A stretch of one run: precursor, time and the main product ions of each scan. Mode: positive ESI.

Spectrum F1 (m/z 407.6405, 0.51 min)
[
360.1134	999
361.1736	279
362.1871	49
388.9231	23
391.0152	22
]

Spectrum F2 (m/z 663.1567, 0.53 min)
[
551.1434	195
552.1956	47
607.1759	999
608.1246	292
]

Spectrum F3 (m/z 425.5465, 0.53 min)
[
85.9889	163
269.0513	119
288.7560	741
356.7746	280
365.0683	135
377.9462	118
380.0381	380
380.9188	142
406.3345	293
407.0862	592
408.2324	440
409.0692	402
423.1732	999
424.0381	236
]

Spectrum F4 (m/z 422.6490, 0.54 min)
[
86.0273	999
238.9701	394
334.0123	240
360.8996	358
361.8428	230
362.9631	407
375.9221	325
377.0017	436
403.0723	494
404.1373	773
404.9749	932
406.0037	344
420.2065	391
421.0871	840
]

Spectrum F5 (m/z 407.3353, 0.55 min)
[
360.1233	999
361.1118	295
362.2705	38
405.2658	26
]

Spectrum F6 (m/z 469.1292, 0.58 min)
[
383.9206	852
385.0271	307
422.0710	622
423.0255	183
424.9176	198
449.0551	479
450.0562	507
450.9591	999
452.0700	630
453.0735	360
457.7584	199
458.8399	199
459.7364	186
467.1665	666
]

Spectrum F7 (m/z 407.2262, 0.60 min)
[
360.1451	999
361.0969	265
362.2278	34
407.2312	40
]

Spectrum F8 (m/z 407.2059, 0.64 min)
[
360.1664	999
361.2245	246
362.2681	28
]

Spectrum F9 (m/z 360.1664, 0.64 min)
[
301.8034	999
314.8364	301
]

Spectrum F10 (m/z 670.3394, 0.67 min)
[
369.0957	53
372.9626	34
650.4434	20
651.1314	57
652.6196	208
653.2348	999
654.1545	139
]

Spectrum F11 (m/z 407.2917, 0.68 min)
[
360.1728	999
361.2413	252
362.1259	30
]

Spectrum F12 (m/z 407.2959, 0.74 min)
[
360.1305	999
361.2076	247
362.2320	34
]

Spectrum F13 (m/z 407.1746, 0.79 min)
[
360.1512	999
361.1740	255
362.2263	37
407.1761	35
]

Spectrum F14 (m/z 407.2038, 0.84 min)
[
360.1562	999
361.1681	246
362.2057	37
407.2069	43
]

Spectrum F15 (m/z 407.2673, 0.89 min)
[
360.1382	999
361.1899	272
362.1918	32
]

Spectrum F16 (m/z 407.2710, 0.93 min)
[
360.1435	999
361.1205	224
362.2822	37
]

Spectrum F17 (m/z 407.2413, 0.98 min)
[
360.1696	999
361.1599	249
362.1583	30
]

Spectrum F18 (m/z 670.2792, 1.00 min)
[
369.1967	46
373.1143	32
651.1666	66
652.4901	118
653.2105	999
654.2543	117
]

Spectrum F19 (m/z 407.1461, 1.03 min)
[
360.1651	999
361.1910	233
362.2218	34
]

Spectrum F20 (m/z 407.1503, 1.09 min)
[
360.2008	999
361.2088	228
362.2663	31
407.1548	36
]

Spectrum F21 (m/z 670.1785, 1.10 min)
[
369.1086	63
373.0779	30
651.1473	72
652.5604	169
653.1634	999
654.1189	101
]

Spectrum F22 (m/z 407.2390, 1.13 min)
[
360.1136	999
361.1480	275
362.2362	38
]

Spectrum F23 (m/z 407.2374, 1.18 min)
[
360.2189	999
361.1701	253
362.1510	37
]

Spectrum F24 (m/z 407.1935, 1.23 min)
[
360.1341	999
361.1958	260
362.1952	31
]

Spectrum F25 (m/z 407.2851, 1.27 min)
[
360.1656	999
361.1120	271
362.1389	34
]

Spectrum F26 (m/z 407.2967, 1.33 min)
[
360.1130	999
361.1507	236
362.2702	28
]

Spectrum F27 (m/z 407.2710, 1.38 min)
[
360.1597	999
361.1632	265
362.2517	30
]

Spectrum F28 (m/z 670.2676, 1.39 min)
[
369.1680	70
373.0437	37
651.1649	66
652.6443	209
653.2738	999
654.1793	126
]

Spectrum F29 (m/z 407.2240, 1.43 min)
[
360.2127	999
361.1634	211
362.1292	34
]

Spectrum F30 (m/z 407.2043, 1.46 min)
[
360.1270	999
361.1751	273
362.2512	36
407.2003	37
]

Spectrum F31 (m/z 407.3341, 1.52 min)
[
360.0852	999
361.1558	264
362.2549	30
]

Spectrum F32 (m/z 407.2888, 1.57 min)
[
360.0863	999
361.2052	264
362.3056	36
]

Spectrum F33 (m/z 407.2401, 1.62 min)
[
360.1640	999
361.2137	252
362.2086	25
]

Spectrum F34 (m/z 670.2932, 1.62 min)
[
369.1643	62
373.0749	30
650.4636	26
651.2385	73
652.5162	145
653.1808	999
654.1574	123
]

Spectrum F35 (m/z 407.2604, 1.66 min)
[
360.2054	999
361.2161	235
362.1625	37
]

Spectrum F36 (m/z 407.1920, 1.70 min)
[
360.0505	999
361.1904	261
362.1882	34
]

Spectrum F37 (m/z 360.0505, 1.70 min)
[
278.7897	474
315.3512	298
343.0452	451
358.1923	999
]

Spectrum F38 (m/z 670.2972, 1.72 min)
[
369.1252	58
372.9980	35
651.2112	72
652.4948	127
653.1607	999
654.1990	127
]

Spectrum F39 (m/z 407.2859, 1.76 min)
[
360.1178	999
361.2171	274
362.2209	28
]

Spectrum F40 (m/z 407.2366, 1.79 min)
[
360.1242	999
361.2301	252
362.2012	31
]

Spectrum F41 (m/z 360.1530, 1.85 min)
[
210.2791	540
320.0849	999
]

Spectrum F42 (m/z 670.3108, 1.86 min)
[
369.2154	55
372.9661	36
651.0554	85
652.4750	136
653.2250	999
654.2725	119
]

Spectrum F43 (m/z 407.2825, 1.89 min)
[
360.1556	999
361.2164	255
362.2141	32
]

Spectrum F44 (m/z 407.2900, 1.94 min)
[
360.2066	999
361.1735	244
362.1571	33
]

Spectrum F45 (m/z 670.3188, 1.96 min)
[
369.2588	86
370.2684	20
373.1954	37
650.4705	22
651.1774	73
652.6014	202
653.2415	999
654.2544	131
]

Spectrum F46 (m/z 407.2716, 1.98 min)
[
360.1761	999
361.1865	254
362.1559	26
]

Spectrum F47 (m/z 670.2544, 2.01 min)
[
369.1029	99
373.0885	29
651.1364	82
652.6257	207
653.2954	999
654.2393	131
]

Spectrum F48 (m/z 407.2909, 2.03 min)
[
360.1437	999
361.2129	267
362.2424	33
]

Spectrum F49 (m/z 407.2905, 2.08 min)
[
360.1278	999
361.1859	259
362.2281	36
]

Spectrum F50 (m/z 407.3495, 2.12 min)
[
360.1201	999
361.1533	266
362.3157	42
]

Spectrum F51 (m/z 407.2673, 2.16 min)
[
360.2079	999
361.2273	249
362.2499	32
]

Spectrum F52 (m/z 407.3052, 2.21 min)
[
360.1638	999
361.1745	255
362.1705	38
]

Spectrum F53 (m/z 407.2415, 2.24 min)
[
360.1104	999
361.1753	239
362.2829	35
]

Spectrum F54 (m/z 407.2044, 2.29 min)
[
360.2107	999
361.2004	247
362.2067	30
]

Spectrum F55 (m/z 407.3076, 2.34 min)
[
360.1365	999
361.2195	274
362.2505	36
]

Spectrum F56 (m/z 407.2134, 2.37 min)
[
360.1054	999
361.1793	289
362.2334	29
]

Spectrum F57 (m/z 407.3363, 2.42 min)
[
360.1818	999
361.2006	239
362.1369	36
]

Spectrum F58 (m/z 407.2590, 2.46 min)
[
360.1311	999
361.1652	262
362.1785	33
]

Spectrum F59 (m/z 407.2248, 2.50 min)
[
360.1731	999
361.1375	277
362.1893	40
]

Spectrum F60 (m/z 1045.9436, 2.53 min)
[
303.2019	70
321.1719	52
338.1337	761
383.9985	999
663.2175	127
]

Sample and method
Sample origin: Natranaeroarchaeum aerophilus
MS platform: LTQ XL
Material: archaeal biomass lipid extract
Setting: hypersaline lake isolate
Dataset: Lipidome of archaea From Hypersaline Lakes2
